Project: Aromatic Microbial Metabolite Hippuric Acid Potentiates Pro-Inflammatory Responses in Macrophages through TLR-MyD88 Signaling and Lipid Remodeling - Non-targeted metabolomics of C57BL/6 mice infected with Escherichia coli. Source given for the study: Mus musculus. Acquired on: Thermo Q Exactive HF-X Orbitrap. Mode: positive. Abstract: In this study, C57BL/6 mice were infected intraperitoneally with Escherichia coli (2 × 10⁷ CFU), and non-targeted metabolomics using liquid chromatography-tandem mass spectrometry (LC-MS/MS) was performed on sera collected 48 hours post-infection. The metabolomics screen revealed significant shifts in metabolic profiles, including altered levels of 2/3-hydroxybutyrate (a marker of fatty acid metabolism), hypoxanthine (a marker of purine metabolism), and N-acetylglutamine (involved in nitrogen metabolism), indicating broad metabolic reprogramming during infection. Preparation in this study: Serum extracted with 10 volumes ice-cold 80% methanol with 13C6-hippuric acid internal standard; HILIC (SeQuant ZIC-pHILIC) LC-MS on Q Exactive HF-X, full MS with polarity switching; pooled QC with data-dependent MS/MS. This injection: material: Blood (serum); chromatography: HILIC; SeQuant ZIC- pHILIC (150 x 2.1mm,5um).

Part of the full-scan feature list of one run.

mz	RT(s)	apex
295.156	276	2.9e5
137.085	276	2.4e5
186.094	276	2.3e5
158.118	276	2.0e5
341.014	276	1.9e5
136.063	276	1.6e5
242.158	276	1.5e5
241.055	276	1.4e5
200.165	276	1.2e5
88.112	276	1.2e5
402.141	277	6.3e5
120.074	277	5.5e5
488.178	277	3.5e5
144.139	277	1.3e5
259.081	277	1.2e5
118.087	278	3.4e6
344.118	278	2.1e5
124.087	278	1.8e5
487.182	278	1.7e5
137.086	278	1.5e5
343.206	278	1.3e5
126.103	280	1.3e5
88.076	281	5.3e6
141.114	281	5.3e6
190.108	281	3.0e6
122.081	281	2.8e6
163.133	281	2.0e6
61.040	282	1.9e6
136.064	282	2.6e5
261.088	282	2.4e5
124.087	282	2.0e5
154.087	282	1.2e5
79.021	283	1.3e6
212.091	283	5.5e5
73.065	284	1.7e6
239.106	285	3.2e6
232.118	285	1.1e5
217.108	286	4.8e6
86.060	289	1.9e6
342.170	289	2.0e5
124.076	289	1.3e5
130.050	289	1.1e5
186.113	290	1.2e5
61.040	291	2.1e6
127.076	291	3.3e5
240.110	291	3.1e5
138.092	291	1.2e5
195.066	291	1.1e5
522.379	291	1.1e5
97.076	292	1.4e5
464.144	292	1.3e5
219.196	292	1.2e5
142.111	292	1.2e5
212.091	293	5.3e5
256.264	294	1.2e5
105.070	297	2.1e5
173.081	298	1.4e6
212.090	298	5.1e5
391.961	298	2.5e5
299.258	298	1.2e5
200.129	298	1.1e5
152.128	299	5.4e6
73.065	299	1.6e6
136.064	299	2.2e5
314.179	299	1.3e5
396.916	299	1.1e5
187.133	299	1.1e5
98.097	300	1.1e5
208.155	300	1.1e5
263.082	301	1.9e5
223.170	301	1.2e5
186.086	302	1.6e6
111.054	302	9.3e5
124.097	303	3.4e6
91.054	303	2.1e6
101.060	303	2.0e6
365.208	303	2.9e5
313.984	303	1.4e5
384.221	303	1.1e5
122.081	305	3.8e6
61.040	305	2.0e6
202.108	305	1.3e5
240.171	305	1.3e5
136.064	306	1.8e5
447.347	309	1.2e5
152.128	310	5.0e6
122.081	310	3.5e6
58.065	310	1.1e5
73.065	311	1.7e6
212.099	311	9.0e5
212.103	311	3.5e5
101.071	311	2.1e5
124.087	311	2.0e5
212.106	311	1.5e5
113.071	311	1.2e5
283.166	311	1.2e5
169.257	312	3.0e6
336.181	312	1.4e5
200.107	312	1.2e5
106.065	312	1.2e5
227.165	315	1.2e5
214.091	316	2.7e6
182.191	316	1.4e5
85.126	317	4.9e5
85.128	317	2.8e5
247.227	317	1.2e5
124.076	317	1.2e5
278.248	317	1.1e5
190.108	318	3.2e6
85.139	318	4.5e5
100.040	318	1.4e5
208.191	318	1.1e5
257.179	318	1.1e5
204.160	318	1.1e5
169.258	319	4.9e6
266.152	319	2.3e5
176.107	319	2.1e5
122.082	322	3.7e6
68.130	322	1.6e6
84.126	322	1.3e6
159.065	322	2.2e5
101.071	322	1.9e5
149.096	322	1.5e5
166.087	322	1.4e5
169.087	322	1.3e5
414.246	323	5.4e5
87.137	323	3.2e5
178.118	323	3.0e5
170.261	323	3.0e5
262.144	323	2.9e5
136.064	323	2.0e5
388.255	323	1.4e5
327.202	323	1.2e5
124.097	324	3.3e6
85.139	324	5.5e5
85.126	324	4.6e5
85.128	324	2.9e5
219.196	324	1.3e5
399.213	324	1.1e5
66.116	325	1.3e6
85.361	325	1.4e5
242.158	325	1.4e5
176.102	325	1.1e5
176.117	326	5.6e5
176.120	326	2.9e5
176.095	326	2.3e5
176.127	326	1.5e5
88.040	326	1.4e5
204.088	326	1.3e5
208.155	326	1.2e5
118.087	327	3.6e6
114.073	327	6.5e5
86.129	327	5.2e5
175.117	327	3.8e5
212.120	327	2.3e5
176.121	327	1.8e5
260.129	327	1.7e5
257.085	327	1.4e5
137.081	328	5.5e6
122.081	328	3.8e6
68.130	328	1.7e6
119.071	328	9.0e5
212.089	328	6.2e5
124.086	328	3.5e5
111.056	328	3.1e5
212.070	328	1.9e5
212.128	328	1.4e5
143.071	328	1.3e5
128.102	329	2.4e6
89.060	329	1.6e6
217.140	329	2.9e5
98.078	329	2.1e5
387.165	329	1.7e5
100.094	329	1.4e5
447.347	329	1.3e5
256.264	329	1.3e5
149.133	329	1.2e5
140.080	331	7.2e5
300.202	331	5.5e5
158.090	331	4.6e5
152.108	331	3.9e5
210.080	331	2.8e5
199.117	331	1.3e5
217.107	332	5.4e6
111.081	332	2.7e6
73.065	332	1.6e6
176.096	332	2.2e5
351.220	332	1.8e5
202.108	332	1.7e5
198.096	332	1.4e5
225.185	332	1.3e5
223.170	332	1.2e5
182.118	332	1.1e5
176.118	333	7.5e5
174.107	333	2.6e5
176.128	333	1.6e5
185.129	333	1.2e5
313.120	333	1.2e5
200.107	333	1.1e5
102.063	333	1.1e5
190.108	334	4.0e6
387.202	334	4.3e5
110.078	334	1.9e5
220.078	334	1.9e5
212.113	334	1.3e5
125.060	334	1.2e5
227.165	334	1.2e5
101.071	335	2.0e5
137.081	336	4.9e6
190.108	336	4.1e6
176.110	336	7.6e5
169.085	336	5.4e5
159.065	336	2.0e5
254.091	336	1.7e5
186.113	336	1.5e5
300.145	336	1.4e5
234.186	336	1.3e5
106.065	336	1.2e5
114.067	337	1.7e5
83.086	337	1.3e5
197.118	337	1.1e5
118.087	338	4.4e6
122.081	338	4.3e6
326.378	338	5.6e5
196.064	338	1.8e5
73.065	340	1.5e6
190.108	341	4.8e6
264.160	341	1.8e5
100.112	341	1.6e5
261.160	341	1.4e5
140.011	341	1.2e5
113.071	341	1.2e5
240.171	341	1.1e5
81.017	341	1.1e5
244.134	342	1.8e5
143.071	342	1.2e5
108.045	342	1.2e5
106.087	342	1.2e5
207.160	342	1.1e5
337.260	343	2.2e5
464.144	343	1.2e5
104.046	343	1.1e5
247.227	343	1.1e5
122.081	344	4.3e6
124.097	344	3.4e6
169.123	344	3.5e5
270.279	344	1.8e5
112.051	344	1.6e5
177.128	344	1.6e5
429.089	344	1.3e5
118.123	344	1.1e5
61.040	345	2.3e6
101.071	345	2.4e5
136.076	345	2.1e5
325.176	345	1.7e5
200.173	345	1.4e5
212.128	345	1.3e5
254.124	345	1.1e5
80.050	346	1.1e6
342.203	346	5.1e5
219.087	346	2.3e5
113.035	346	1.7e5
237.097	346	1.5e5
130.061	346	1.5e5
200.165	346	1.3e5
146.118	346	1.1e5
318.155	348	1.5e5
212.165	348	1.2e5
190.108	349	5.0e6
159.065	350	2.2e5
212.100	351	1.1e6
212.103	351	4.9e5
147.081	351	3.0e5
714.470	351	2.3e5
212.090	352	7.4e5
212.059	352	4.1e5
278.248	353	1.3e5
155.129	354	2.2e5
315.123	354	1.8e5
195.066	354	1.2e5
186.113	356	1.1e5
215.095	357	2.8e5
314.179	357	1.4e5
104.079	357	1.3e5
137.133	357	1.1e5
173.081	358	1.3e6
147.102	358	1.3e5
199.157	358	1.2e5
144.139	359	3.6e5
98.060	359	1.6e5
98.097	359	1.4e5
91.054	361	1.9e6
169.086	361	1.5e5
268.155	361	1.5e5
339.345	362	3.2e5
336.181	362	1.2e5
159.077	362	1.2e5
97.101	362	1.2e5
104.069	363	3.2e5
99.056	363	2.7e5
139.130	363	1.7e5
234.186	363	1.3e5
183.175	363	1.1e5
104.072	365	6.0e5
142.117	365	5.4e5
179.107	365	1.7e5
114.089	365	1.1e5
225.185	366	1.2e5
313.120	366	1.1e5
339.164	367	1.6e5
154.991	367	1.5e5
227.201	367	1.3e5
112.087	368	7.3e5
87.056	368	3.5e5
223.034	368	2.4e5
155.118	368	1.2e5
265.180	368	1.2e5
279.232	368	1.1e5
138.116	369	3.0e6
172.110	369	1.1e5
61.040	370	2.7e6
86.060	370	2.4e6
316.162	370	1.9e5
382.201	370	1.5e5
126.103	370	1.3e5
446.120	370	1.3e5
108.045	370	1.2e5
186.113	370	1.2e5
122.081	371	5.0e6
297.148	371	1.6e5
406.223	371	1.2e5
118.086	372	5.4e6
152.128	372	4.3e6
82.065	372	1.7e5
124.087	372	1.7e5
142.111	372	1.7e5
274.176	372	1.7e5
106.087	372	1.4e5
123.056	372	1.3e5
223.170	372	1.2e5
294.243	372	1.2e5
144.066	372	1.1e5
98.097	372	1.1e5
125.108	374	3.2e5
154.073	374	2.5e5
85.076	374	2.5e5
178.058	374	1.7e5
156.981	374	1.3e5
199.097	374	1.1e5
58.065	375	2.2e5
195.138	375	1.5e5
122.081	376	5.2e6
97.101	376	1.2e5
189.124	376	1.1e5
156.991	377	2.1e5
105.070	377	1.8e5
212.108	377	1.7e5
136.112	377	1.6e5
181.086	377	1.4e5
212.165	377	1.3e5
200.129	377	1.2e5
212.059	377	1.2e5
332.331	378	2.2e5
103.087	378	2.2e5
69.070	378	1.2e5
86.060	379	2.3e6
159.066	379	2.5e5
85.076	379	2.4e5
304.300	379	2.2e5
251.201	379	1.3e5
61.040	380	2.9e6
396.917	380	1.4e5
213.124	380	1.2e5
232.191	380	1.1e5
168.123	382	4.4e6
212.077	382	2.7e5
123.085	382	2.3e5
97.076	382	2.0e5
58.065	382	1.9e5
464.144	382	1.7e5
91.113	382	1.4e5
88.040	382	1.3e5
137.133	382	1.2e5
278.248	382	1.2e5
106.075	383	2.0e5
137.113	383	1.8e5
195.066	383	1.7e5
190.108	384	5.2e6
104.107	384	6.3e5
180.146	384	3.3e5
210.113	384	1.7e5
207.160	384	1.3e5
327.382	384	1.3e5
159.077	384	1.3e5
237.185	384	1.2e5
433.331	384	1.2e5
260.128	384	1.1e5
212.128	384	1.1e5
117.066	384	1.1e5
127.076	385	4.3e5
